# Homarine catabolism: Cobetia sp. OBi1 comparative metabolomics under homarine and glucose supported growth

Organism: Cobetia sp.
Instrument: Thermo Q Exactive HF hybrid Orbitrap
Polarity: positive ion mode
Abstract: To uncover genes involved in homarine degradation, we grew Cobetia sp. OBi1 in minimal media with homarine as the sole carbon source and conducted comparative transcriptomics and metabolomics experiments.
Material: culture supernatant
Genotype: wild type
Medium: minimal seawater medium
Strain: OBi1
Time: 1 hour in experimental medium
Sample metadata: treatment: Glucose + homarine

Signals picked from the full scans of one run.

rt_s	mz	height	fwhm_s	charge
583	229.119	2.7e4	22	-
583	229.073	2.1e4	8	-
583	299.155	2.0e4	7	-
584	152.029	1.2e5	15	-
584	174.011	7.4e4	17	-
584	270.016	2.6e4	12	-
584	182.082	2.2e4	8	-
584	375.157	2.0e4	7	-
584	167.093	1.8e4	7	-
584	313.176	1.7e4	8	-
584	101.080	1.7e4	8	-
585	238.108	2.7e4	16	-
585	158.081	2.3e4	47	-
585	126.055	2.2e4	7	-
585	126.078	2.2e4	14	-
585	208.170	1.8e4	8	-
586	107.050	1.5e5	10	-
586	196.995	2.6e4	58	-
586	310.311	2.1e4	13	-
586	412.110	2.1e4	12	-
586	339.182	1.9e4	7	-
588	155.118	1.7e4	19	-
588	78.956	1.7e4	14	-
589	157.170	2.7e4	101	-
589	108.053	2.0e4	24	-
589	177.114	1.8e4	11	-
590	74.061	1.3e5	340	-
590	317.008	2.4e4	40	-
590	122.548	2.2e4	16	-
590	219.048	2.1e4	30	-
590	77.039	1.9e4	10	-
590	220.170	1.9e4	14	-
590	159.150	1.7e4	13	-
590	272.259	1.7e4	11	-
591	60.058	1.3e5	6	1
591	160.134	2.7e4	16	-
591	182.980	2.0e4	12	-
591	311.945	1.8e4	11	-
591	721.508	1.7e4	4	-
592	106.053	4.8e4	88	-
592	154.087	1.8e4	7	-
592	71.050	1.7e4	9	-
593	206.103	3.4e4	14	-
593	92.071	3.3e4	22	-
593	166.050	2.2e4	77	-
593	115.095	2.1e4	20	-
593	182.048	2.1e4	55	-
593	302.103	2.0e4	6	-
593	318.301	1.7e4	11	-
594	135.056	2.0e4	7	-
594	125.973	1.7e4	12	-
595	200.969	8.9e4	129	-
595	184.002	2.2e4	22	-
595	244.264	1.9e4	27	-
597	143.155	4.3e4	89	-
597	172.097	2.1e4	38	-
597	143.981	1.8e4	9	-
598	60.058	1.4e5	8	-
598	112.062	9.6e4	24	-
598	120.056	2.8e4	27	-
598	172.153	2.4e4	56	-
598	198.124	1.8e4	7	-
598	247.166	1.7e4	13	-
599	105.045	6.7e4	203	-
599	375.938	2.3e4	31	-
599	302.306	1.7e4	9	-
600	128.082	2.8e4	93	-
600	371.030	2.6e4	50	-
600	121.029	2.4e4	69	-
600	345.887	2.3e4	61	-
600	460.270	2.2e4	10	-
601	131.082	5.1e4	32	-
601	240.143	3.4e4	63	-
601	315.301	3.4e4	37	-
601	371.327	2.1e4	55	-
601	393.958	2.0e4	19	-
602	437.044	3.0e4	7	-
602	210.197	2.3e4	14	-
602	167.093	1.9e4	19	-
602	122.027	1.9e4	28	-
603	126.078	2.4e4	23	-
603	217.108	2.3e4	123	-
603	160.097	1.8e4	18	-
604	224.100	4.2e4	94	-
604	358.202	3.1e4	72	-
604	273.254	2.9e4	52	-
604	123.081	2.5e4	125	-
604	299.155	2.3e4	14	-
604	224.946	2.1e4	22	-
604	137.108	1.9e4	27	-
604	111.081	1.7e4	7	-
605	134.081	1.2e5	15	-
605	205.069	4.0e4	17	-
605	228.233	3.1e4	89	-
605	347.883	2.4e4	34	-
605	126.092	2.0e4	13	-
605	211.170	1.8e4	14	-
605	208.170	1.7e4	8	-
606	420.332	2.8e4	95	-
606	85.040	2.3e4	23	-
